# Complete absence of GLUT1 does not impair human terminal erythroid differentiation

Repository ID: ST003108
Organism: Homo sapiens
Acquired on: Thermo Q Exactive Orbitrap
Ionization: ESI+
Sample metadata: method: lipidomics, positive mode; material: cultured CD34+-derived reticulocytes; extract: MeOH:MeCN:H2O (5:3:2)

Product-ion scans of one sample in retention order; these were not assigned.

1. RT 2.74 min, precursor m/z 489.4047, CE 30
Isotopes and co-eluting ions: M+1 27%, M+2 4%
strong: 59.0612. medium: 203.8957. weak: 79.9460, 466.3218.

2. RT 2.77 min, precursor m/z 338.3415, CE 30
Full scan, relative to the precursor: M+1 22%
strong: 92.1039, 97.1015, 101.1231, 241.0937, 256.2619, 303.3035, 338.3406.

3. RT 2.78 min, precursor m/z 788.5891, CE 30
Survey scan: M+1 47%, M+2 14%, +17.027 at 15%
strong: 184.0732. medium: 603.5353. weak: 60.0816, 71.0864, 86.0970, 92.1018, 92.1072, 95.0861, 121.1015, 730.5386.

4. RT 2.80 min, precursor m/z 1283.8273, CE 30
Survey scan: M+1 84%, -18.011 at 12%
strong: 92.1006, 92.1064, 139.0771, 205.9712, 215.9319, 974.4457, 1002.3518, 1168.6091.

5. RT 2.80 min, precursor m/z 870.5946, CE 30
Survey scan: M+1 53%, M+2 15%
strong: 78.0606, 78.0862, 92.1046, 103.1331, 106.1341, 132.9741, 184.0731, 501.4765, 785.3513.

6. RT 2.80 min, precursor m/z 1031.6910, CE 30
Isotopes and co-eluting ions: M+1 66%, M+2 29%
strong: 92.1012, 151.8455, 425.3440, 675.1972.

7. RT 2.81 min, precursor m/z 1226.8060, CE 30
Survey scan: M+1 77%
strong: 219.1747, 259.1695, 1074.1317. medium: 92.1019, 644.1634, 777.0089, 1141.3734.

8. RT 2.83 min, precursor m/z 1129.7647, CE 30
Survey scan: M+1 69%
strong: 79.8976, 92.1011, 165.9250, 321.3353, 482.2974, 530.9727, 567.9963, 958.9923.

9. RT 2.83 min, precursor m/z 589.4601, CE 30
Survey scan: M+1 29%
strong: 59.0612. weak: 141.9222, 256.2878, 326.0046, 463.6504.

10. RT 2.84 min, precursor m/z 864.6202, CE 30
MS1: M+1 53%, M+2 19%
strong: 184.0732. weak: 81.0705, 86.0970, 92.1053, 95.0859, 109.1015, 119.0857, 124.9995, 393.3358, 679.5627.

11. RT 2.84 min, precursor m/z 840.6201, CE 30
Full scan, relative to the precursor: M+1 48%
strong: 184.0732. weak: 60.0815, 86.0971, 92.1049, 95.0860, 124.9998, 185.0765, 655.5543, 782.5694.

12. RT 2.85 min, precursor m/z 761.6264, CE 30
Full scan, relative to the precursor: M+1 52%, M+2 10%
strong: 184.0733. medium: 86.0971. weak: 60.0815, 125.0003.

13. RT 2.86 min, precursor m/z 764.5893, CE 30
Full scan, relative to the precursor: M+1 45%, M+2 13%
strong: 184.0732. weak: 60.0816, 67.0549, 81.0704, 86.0970, 92.1026, 95.0858, 337.2728, 623.5010, 706.5308.

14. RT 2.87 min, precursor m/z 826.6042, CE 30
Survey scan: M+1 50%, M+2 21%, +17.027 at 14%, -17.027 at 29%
strong: 184.0732. medium: 86.0973, 92.1006, 92.1069. weak: 85.0895, 95.0859, 160.8858, 209.7759, 727.3237.

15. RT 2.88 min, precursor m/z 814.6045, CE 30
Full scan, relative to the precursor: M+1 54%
strong: 184.0732. medium: 86.0970, 629.5479. weak: 57.0707, 67.0548, 81.0706, 93.0703, 95.0857, 124.9998, 341.3068.

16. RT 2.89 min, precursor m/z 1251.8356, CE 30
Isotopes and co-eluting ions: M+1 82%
strong: 267.8580, 326.1801, 384.1028, 509.2655, 512.5535, 534.8354, 603.0146, 837.5724, 954.2702, 1021.2103.

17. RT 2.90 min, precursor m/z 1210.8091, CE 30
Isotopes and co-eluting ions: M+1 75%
strong: 259.1689. medium: 92.1034, 203.1063. weak: 161.0963, 219.1741, 259.1406, 259.1971, 415.1733, 471.2368, 973.7834.

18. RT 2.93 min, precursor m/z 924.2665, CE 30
strong: 107.0317, 163.1398, 217.1954, 225.1068, 684.0955.

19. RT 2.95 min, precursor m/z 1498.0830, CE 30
strong: 184.0732. medium: 125.0001, 185.0765. weak: 200.8887, 759.5649, 844.6342, 866.7814, 1182.0687, 1394.3346.

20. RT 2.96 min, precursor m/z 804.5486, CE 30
strong: 184.0732. medium: 86.0971, 146.9817, 621.4836. weak: 92.1040, 126.0590, 146.9556, 176.0805.

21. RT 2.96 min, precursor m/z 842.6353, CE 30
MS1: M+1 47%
strong: 184.0733. weak: 60.0818, 86.0970, 124.9998, 784.5819.

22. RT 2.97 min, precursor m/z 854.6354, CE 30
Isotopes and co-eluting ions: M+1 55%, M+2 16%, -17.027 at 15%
strong: 184.0733. weak: 86.0969, 92.0997, 92.1058, 95.0918, 116.8826, 125.0000, 219.8885, 480.6787, 796.5784.

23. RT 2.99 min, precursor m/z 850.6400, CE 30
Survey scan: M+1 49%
strong: 184.0732. medium: 86.0970. weak: 92.1030, 97.1136, 387.2802, 695.0079, 792.5801.

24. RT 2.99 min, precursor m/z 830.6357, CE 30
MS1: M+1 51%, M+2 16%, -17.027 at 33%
strong: 184.0731. medium: 92.1001, 92.1060, 647.4992. weak: 93.9800, 260.0635, 562.4003, 627.9496.

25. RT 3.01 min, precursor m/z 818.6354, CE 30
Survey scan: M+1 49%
strong: 184.0732. medium: 86.0970. weak: 104.1071, 124.9998, 760.5837.

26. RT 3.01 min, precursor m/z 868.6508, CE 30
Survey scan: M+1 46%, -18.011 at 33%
strong: 184.0732. medium: 86.0970. weak: 92.1033, 124.9998, 542.1818, 810.6011.

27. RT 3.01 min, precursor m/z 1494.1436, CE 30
strong: 184.0732. medium: 176.6533, 185.5448, 238.0087, 312.9717, 403.6325.

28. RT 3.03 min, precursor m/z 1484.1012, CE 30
strong: 184.0733. medium: 112.0262, 122.0952, 162.0382.

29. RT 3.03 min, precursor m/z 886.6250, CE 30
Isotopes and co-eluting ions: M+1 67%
strong: 92.1033, 184.0735. medium: 68.9229, 100.0369, 155.9531, 225.8689, 353.2382.

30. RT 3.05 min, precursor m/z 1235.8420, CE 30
strong: 92.1058, 124.9420, 154.8248, 187.9459, 285.0286, 335.9533, 457.7168, 523.0121, 870.2674, 1158.8551.

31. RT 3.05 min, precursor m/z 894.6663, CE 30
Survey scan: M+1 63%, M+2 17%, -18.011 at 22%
strong: 184.0732. medium: 86.0968, 92.1028. weak: 68.9159, 80.9173, 134.0947, 601.9337, 688.9327, 695.1291.

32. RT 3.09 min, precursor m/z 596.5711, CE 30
strong: 59.0612, 92.1047, 264.2683. medium: 94.8596, 239.7475, 252.2672, 282.2786, 394.1425, 487.7548, 584.9846.

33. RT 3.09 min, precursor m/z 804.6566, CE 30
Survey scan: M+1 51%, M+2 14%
strong: 184.0732. weak: 60.0815, 86.0971, 92.1054, 124.9999, 746.5991.

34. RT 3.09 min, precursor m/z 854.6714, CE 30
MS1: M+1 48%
strong: 184.0731. weak: 86.0969, 92.0997, 92.1050, 124.9997, 185.0769, 186.0772, 524.1530, 748.9087, 796.6132.

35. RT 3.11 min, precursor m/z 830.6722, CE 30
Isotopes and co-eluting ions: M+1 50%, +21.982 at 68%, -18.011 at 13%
strong: 184.0732. medium: 86.0970. weak: 92.1015, 92.1065, 125.0002, 298.1823, 772.6194.

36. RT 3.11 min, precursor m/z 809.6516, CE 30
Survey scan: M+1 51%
strong: 184.0732. medium: 86.0970. weak: 59.0612, 60.0730, 74.9029, 92.1019, 124.9997, 185.0762, 409.1550, 774.8877.

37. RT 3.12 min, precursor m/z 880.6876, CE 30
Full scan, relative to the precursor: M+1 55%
strong: 184.0732. weak: 86.0970, 92.1004, 125.0004, 239.8629, 306.2859, 472.3174.

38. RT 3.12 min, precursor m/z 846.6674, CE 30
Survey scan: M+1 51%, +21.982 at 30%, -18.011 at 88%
strong: 184.0732. medium: 86.0970. weak: 125.0001, 788.6125.

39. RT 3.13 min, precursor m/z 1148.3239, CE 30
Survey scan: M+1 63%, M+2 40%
strong: 92.1013, 92.1064, 147.8198, 180.7803, 285.0067, 299.0612, 355.0678, 359.0276, 412.6566, 539.0360.

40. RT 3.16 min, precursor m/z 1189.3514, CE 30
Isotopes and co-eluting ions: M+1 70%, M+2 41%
strong: 91.9126, 92.1022, 113.1069, 146.8654, 314.7030.

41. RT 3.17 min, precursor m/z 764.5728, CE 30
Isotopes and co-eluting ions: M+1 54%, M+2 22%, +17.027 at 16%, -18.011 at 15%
strong: 102.1281. weak: 60.0816, 92.1026.

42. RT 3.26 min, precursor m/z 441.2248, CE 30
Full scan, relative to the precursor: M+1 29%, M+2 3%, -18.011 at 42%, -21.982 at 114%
strong: 59.0612, 441.2293. medium: 171.0909, 259.9271, 341.1108.

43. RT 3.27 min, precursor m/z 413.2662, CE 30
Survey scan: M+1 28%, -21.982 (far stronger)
strong: 59.0614, 68.9825, 161.0972, 191.1061, 337.2532, 340.7527, 390.4754, 393.0269, 413.2643.

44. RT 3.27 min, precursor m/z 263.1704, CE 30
strong: 101.9504, 119.0191, 132.1384, 137.0295, 161.0658, 179.0763. medium: 101.0090, 119.9605, 146.1538, 161.0419.

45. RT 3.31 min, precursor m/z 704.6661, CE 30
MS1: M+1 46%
strong: 59.0612, 184.0731. medium: 86.0969, 92.0997, 92.1050, 185.0764, 254.2932, 559.3807.

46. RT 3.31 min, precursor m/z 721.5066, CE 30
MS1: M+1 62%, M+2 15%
strong: 59.0612, 92.1026. medium: 135.0808, 193.8841, 275.9326, 416.4988.

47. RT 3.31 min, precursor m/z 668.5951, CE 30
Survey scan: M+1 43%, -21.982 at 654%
strong: 92.1027, 668.5935. medium: 60.3128, 71.4915, 81.4572, 98.4522, 138.7388, 490.9818.

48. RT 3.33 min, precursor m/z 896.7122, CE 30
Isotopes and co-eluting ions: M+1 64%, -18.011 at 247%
strong: 92.1032, 174.9807, 197.0801, 235.7490, 330.8492, 349.2756, 611.5181, 761.7562.

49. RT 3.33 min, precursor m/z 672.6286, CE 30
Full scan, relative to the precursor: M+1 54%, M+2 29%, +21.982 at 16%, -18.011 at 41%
strong: 92.1023, 228.1706, 241.7796, 262.2516, 264.2683, 451.1363, 572.6317. medium: 54.0390.

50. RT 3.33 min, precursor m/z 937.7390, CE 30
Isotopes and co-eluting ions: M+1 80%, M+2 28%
strong: 67.0615, 92.1054, 107.9067, 154.1499, 439.7690, 604.0754, 828.4340.

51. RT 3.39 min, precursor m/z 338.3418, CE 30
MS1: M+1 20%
strong: 55.0821, 69.0705, 81.0708, 83.0862, 92.1058, 256.2627, 299.0609, 313.1002, 338.3405.

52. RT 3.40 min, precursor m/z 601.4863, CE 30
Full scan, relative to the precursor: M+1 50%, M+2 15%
strong: 92.1012, 119.0126, 302.3100, 306.9604, 487.9413.

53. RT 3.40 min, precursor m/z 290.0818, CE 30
strong: 187.9763, 205.9874. medium: 92.1021, 100.1165, 169.0864, 169.9671, 246.0186. weak: 61.9371.

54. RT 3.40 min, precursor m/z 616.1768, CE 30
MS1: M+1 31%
strong: 87.9738, 92.1000, 92.1058, 154.0754, 214.9485, 218.7970, 310.6858, 409.1637.

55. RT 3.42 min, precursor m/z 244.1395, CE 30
strong: 92.1055, 101.0088, 101.9502, 119.0190, 137.0295, 142.0349, 161.0658, 179.0763. medium: 124.0240, 160.9876.

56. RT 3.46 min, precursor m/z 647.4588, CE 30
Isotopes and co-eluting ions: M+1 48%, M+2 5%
strong: 59.0612, 65.9847, 92.1031, 94.8923, 431.6632, 647.4567.

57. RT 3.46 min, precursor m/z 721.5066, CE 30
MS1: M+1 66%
strong: 59.0612, 92.1027. medium: 193.1129, 338.1356, 463.9980, 487.9698, 498.8309, 538.2296.

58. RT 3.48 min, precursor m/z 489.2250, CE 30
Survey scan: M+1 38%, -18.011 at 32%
strong: 59.0613, 66.0457, 75.1001, 92.1005, 92.1053, 210.8405, 340.1035, 381.8334, 436.9898, 489.2225.

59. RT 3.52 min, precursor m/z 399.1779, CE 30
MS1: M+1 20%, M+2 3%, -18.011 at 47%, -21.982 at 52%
strong: 399.1765. medium: 56.9619, 59.0611, 78.0230, 83.0878, 92.1051, 104.8943, 256.9520.

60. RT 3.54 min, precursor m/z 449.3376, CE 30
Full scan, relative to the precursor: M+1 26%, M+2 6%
strong: 59.0612. medium: 92.1005, 92.1054. weak: 167.8160, 209.1151, 249.9995, 377.3080.

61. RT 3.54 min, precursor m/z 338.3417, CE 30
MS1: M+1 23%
strong: 69.0706, 71.0864, 81.0704, 83.0859, 92.1025, 97.1017, 124.0294, 135.1168, 256.2629, 338.3404.

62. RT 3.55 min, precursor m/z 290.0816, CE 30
strong: 187.9761, 205.9876. medium: 92.1042, 169.0855, 246.0184. weak: 145.9669, 153.9087.

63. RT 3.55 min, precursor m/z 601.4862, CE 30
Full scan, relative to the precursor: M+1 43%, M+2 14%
strong: 152.1989, 403.8849, 426.3947, 473.5776, 532.4345, 601.4792.

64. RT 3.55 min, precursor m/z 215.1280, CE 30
strong: 110.9362, 123.0803, 172.8444.

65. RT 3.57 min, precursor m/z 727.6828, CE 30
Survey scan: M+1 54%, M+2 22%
strong: 92.1017, 102.9790, 153.0038, 171.0137, 201.8190, 319.9258, 391.3055, 583.6554.

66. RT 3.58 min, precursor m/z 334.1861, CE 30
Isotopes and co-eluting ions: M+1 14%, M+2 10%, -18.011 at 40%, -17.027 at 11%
strong: 51.6720, 59.2626, 64.9214, 75.6263, 86.9806, 97.1649, 101.3072, 128.2504, 286.6017.

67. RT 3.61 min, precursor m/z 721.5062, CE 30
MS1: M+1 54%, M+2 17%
strong: 59.0611, 92.1047, 135.0804, 151.9750, 190.8267, 375.9836, 382.1277, 589.9465, 693.9850.

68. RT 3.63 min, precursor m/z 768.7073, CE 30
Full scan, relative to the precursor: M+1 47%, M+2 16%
strong: 57.0707, 71.0859, 83.0861, 92.1047, 95.0859, 184.0738, 495.4399, 523.4698, 603.7949, 603.9690.

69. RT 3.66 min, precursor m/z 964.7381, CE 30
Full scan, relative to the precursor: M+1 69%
strong: 92.1028, 133.1451, 173.1316, 177.1636, 259.2428, 331.0161, 338.8970, 445.1812, 570.6793, 646.0593.

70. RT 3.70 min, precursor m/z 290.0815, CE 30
strong: 187.9769, 205.9876. medium: 169.0858, 246.0195, 248.0349. weak: 59.9661, 66.0344, 145.9665, 150.8554, 169.9663.

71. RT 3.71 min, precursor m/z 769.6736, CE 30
strong: 57.0439, 62.9165, 184.0736, 229.0019, 451.3445, 472.0970.

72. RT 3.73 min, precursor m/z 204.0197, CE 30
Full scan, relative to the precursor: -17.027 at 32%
strong: 57.0714, 58.8922, 62.9052, 92.1033, 187.9769.

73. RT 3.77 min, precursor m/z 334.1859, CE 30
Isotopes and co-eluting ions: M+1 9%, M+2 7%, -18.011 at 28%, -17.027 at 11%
strong: 83.0790, 92.1037, 193.0618, 201.9516, 271.3309.

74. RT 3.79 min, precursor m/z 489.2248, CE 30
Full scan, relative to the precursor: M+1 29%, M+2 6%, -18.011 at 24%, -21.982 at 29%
strong: 59.0611, 129.1034, 376.2798, 381.6842, 489.2234.

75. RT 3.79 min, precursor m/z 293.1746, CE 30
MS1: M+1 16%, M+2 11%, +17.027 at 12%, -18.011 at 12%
strong: 92.1038, 112.0928, 149.0236, 237.1120, 293.1735.

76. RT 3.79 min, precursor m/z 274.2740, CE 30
strong: 274.2732. medium: 62.8329, 72.3098, 76.3218, 80.6320, 135.3864, 145.6307, 248.7936.

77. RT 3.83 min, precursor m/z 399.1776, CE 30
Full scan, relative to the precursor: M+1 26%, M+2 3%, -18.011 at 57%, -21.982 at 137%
strong: 399.1766. medium: 59.0611, 92.1049, 128.8872, 222.7832, 376.2325.

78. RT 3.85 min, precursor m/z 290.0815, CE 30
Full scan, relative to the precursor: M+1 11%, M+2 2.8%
strong: 187.9769, 205.9876. medium: 169.0857, 246.0196, 248.0345. weak: 101.0603, 127.0756, 145.9662, 163.9763, 169.9663.

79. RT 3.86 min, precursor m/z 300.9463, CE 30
strong: 105.0212, 136.9401, 154.0009, 279.7569, 292.1268.

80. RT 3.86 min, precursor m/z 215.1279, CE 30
strong: 53.0090, 54.0092, 92.1028, 95.0863, 98.9848, 105.8672, 109.1008, 123.0809, 207.0519, 215.1269.

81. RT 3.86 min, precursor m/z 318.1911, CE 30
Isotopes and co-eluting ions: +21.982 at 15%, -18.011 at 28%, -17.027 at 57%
strong: 75.0982, 97.0659, 250.0032, 280.6978.

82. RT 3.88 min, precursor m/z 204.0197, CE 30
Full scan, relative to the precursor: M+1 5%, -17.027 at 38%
strong: 92.1051, 126.0170, 187.9772.

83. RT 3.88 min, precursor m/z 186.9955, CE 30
strong: 104.9923, 145.9663, 163.9769. medium: 123.0810, 127.9565, 139.9933, 159.1165.

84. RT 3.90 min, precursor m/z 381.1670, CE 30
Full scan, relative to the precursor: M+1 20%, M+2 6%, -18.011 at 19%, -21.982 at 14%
strong: 59.2504, 84.4758, 92.1461, 103.5693, 134.0850, 138.1812, 381.1661.

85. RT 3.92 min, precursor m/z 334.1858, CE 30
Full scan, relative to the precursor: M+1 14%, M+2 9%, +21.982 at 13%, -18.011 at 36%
strong: 75.0084, 77.0551, 92.1010, 92.1070.

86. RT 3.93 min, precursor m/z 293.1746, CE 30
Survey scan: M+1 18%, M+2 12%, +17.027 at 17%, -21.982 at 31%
strong: 92.1040, 149.0235, 237.1102, 293.1738. medium: 101.0599.

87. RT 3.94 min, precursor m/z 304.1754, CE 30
strong: 50.0483, 61.5874, 69.5868, 71.0258, 76.8312, 103.2136, 107.4499, 119.7586, 130.3927, 271.6411.

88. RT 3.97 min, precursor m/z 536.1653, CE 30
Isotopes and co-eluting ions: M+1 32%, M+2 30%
strong: 91.8871, 92.1023, 130.9382, 299.0613.

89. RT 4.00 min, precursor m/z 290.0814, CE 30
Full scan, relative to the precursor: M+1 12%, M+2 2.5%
strong: 187.9772, 205.9876. medium: 169.0856, 246.0185, 248.0343. weak: 92.1030, 145.9666, 163.9767, 169.9669, 172.9912.

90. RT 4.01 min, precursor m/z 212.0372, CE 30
strong: 88.8611, 107.9857, 146.9738.

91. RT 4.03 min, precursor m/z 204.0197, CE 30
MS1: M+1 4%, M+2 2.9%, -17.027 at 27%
strong: 92.1035, 169.9654, 187.9777.

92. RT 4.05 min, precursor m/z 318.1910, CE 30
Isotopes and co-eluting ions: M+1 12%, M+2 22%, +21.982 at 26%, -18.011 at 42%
strong: 75.0471, 78.9373, 87.0072, 92.1020, 278.9958, 308.9041.

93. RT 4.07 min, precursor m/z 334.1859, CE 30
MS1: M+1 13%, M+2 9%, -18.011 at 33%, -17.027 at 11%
strong: 62.9375, 67.8961, 82.9568, 92.1012, 92.1064, 113.0597.

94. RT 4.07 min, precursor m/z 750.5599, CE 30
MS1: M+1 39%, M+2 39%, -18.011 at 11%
strong: 76.0173, 88.1128, 92.1034. medium: 93.0180.

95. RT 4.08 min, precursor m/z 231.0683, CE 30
strong: 65.0510, 146.9739, 159.8888, 171.0645, 206.9882, 221.8149.

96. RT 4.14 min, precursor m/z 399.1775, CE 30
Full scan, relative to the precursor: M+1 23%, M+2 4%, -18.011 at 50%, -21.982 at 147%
strong: 92.1035, 399.1766. medium: 59.0610, 366.7217.

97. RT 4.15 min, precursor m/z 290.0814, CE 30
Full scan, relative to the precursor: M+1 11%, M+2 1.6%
strong: 187.9767, 205.9876. medium: 169.0855, 246.0186, 248.0347. weak: 92.1008, 92.1057, 145.9663, 163.9770, 169.9667.

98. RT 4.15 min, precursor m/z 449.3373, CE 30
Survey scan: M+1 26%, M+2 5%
strong: 59.0612. medium: 83.0368, 129.1264, 135.0800, 136.0844, 196.9429, 209.1165, 359.3321, 400.7108, 428.1281.

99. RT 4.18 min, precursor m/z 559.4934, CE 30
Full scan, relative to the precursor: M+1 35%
strong: 72.9081, 87.9001, 110.0528, 135.8690, 153.0031, 171.0147, 475.3945, 480.7049, 498.3601, 534.5322.

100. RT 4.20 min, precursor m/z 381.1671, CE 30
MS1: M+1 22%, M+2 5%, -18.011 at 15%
strong: 63.9754, 92.1011, 163.1712, 276.7430, 381.1654.

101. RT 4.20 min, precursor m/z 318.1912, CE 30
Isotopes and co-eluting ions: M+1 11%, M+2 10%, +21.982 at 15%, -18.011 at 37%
strong: 92.1045, 98.9122, 99.0443, 144.8215, 258.2698, 294.8970.

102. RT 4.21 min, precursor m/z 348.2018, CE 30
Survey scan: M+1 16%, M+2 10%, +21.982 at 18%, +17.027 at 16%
strong: 63.0566, 86.9925, 169.0862, 267.3051.

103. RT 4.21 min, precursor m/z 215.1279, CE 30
strong: 120.9532, 123.0805, 143.0542, 162.1776.

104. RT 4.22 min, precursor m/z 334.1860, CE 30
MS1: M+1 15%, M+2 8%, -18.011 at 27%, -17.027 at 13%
strong: 61.4463, 72.8706, 72.8744, 74.8508, 97.0652, 144.4613, 150.6094, 164.5577, 273.4283.

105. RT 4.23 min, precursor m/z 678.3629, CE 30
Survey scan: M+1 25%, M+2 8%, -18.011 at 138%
strong: 67.0094, 135.0811, 209.1168, 209.8428, 639.3873.

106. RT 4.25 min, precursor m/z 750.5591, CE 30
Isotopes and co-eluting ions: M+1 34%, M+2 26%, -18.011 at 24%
strong: 88.1125, 92.1021, 97.8557, 174.9434, 376.4048, 463.8127.

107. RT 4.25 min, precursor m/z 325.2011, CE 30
strong: 284.2949. medium: 55.9608, 57.9927, 123.0799, 234.8419, 240.9193, 291.2292.

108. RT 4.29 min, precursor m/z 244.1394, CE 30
strong: 92.1029, 101.0089, 101.9504, 119.0192, 137.0294, 142.0346, 160.0449, 161.0653, 179.0761. medium: 191.0401.

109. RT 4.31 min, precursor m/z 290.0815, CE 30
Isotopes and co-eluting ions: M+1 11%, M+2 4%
strong: 187.9772, 205.9876. medium: 169.0857, 246.0184, 248.0344. weak: 145.9663, 163.9775, 169.9669, 227.1295, 230.0237.

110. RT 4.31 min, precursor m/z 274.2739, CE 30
strong: 92.1026, 274.2730. medium: 58.1403, 70.7886, 75.8339, 121.6648, 211.3683, 271.4531.

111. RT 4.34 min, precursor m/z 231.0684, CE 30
strong: 59.9316, 69.9529, 92.1016, 118.0409, 146.9742, 171.0647, 184.1172.

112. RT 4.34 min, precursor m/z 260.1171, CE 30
strong: 98.9757, 116.9862, 158.9726, 176.9827. medium: 114.9826, 134.9964, 135.9564, 153.9669, 158.0121, 177.0434.

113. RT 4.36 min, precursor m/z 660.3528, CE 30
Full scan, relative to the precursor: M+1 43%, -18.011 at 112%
strong: 68.9009, 135.0808, 191.1060, 196.9922, 255.3228, 345.8089, 406.7495, 435.4120.

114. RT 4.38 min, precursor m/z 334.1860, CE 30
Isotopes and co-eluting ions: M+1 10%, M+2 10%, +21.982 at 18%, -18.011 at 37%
strong: 50.8323, 54.3574, 57.0734, 66.7491, 92.6062, 118.4596, 150.2857, 198.9536, 246.3650, 275.4029.

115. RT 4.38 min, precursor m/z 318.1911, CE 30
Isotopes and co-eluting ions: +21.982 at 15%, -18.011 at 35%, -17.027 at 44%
strong: 57.0709, 92.1044, 98.0604, 258.2711.

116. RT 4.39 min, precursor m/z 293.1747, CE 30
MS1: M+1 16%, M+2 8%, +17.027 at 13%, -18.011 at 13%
strong: 92.1034, 101.0597, 237.1116, 256.2784, 293.1738.

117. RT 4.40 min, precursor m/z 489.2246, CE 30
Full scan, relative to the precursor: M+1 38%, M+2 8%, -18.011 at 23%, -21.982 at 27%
strong: 59.0612, 63.9200, 92.1025, 489.2228.

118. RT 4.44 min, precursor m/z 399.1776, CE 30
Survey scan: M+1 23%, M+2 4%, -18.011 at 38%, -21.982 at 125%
strong: 399.1765. medium: 54.0273, 59.0612, 154.1267.
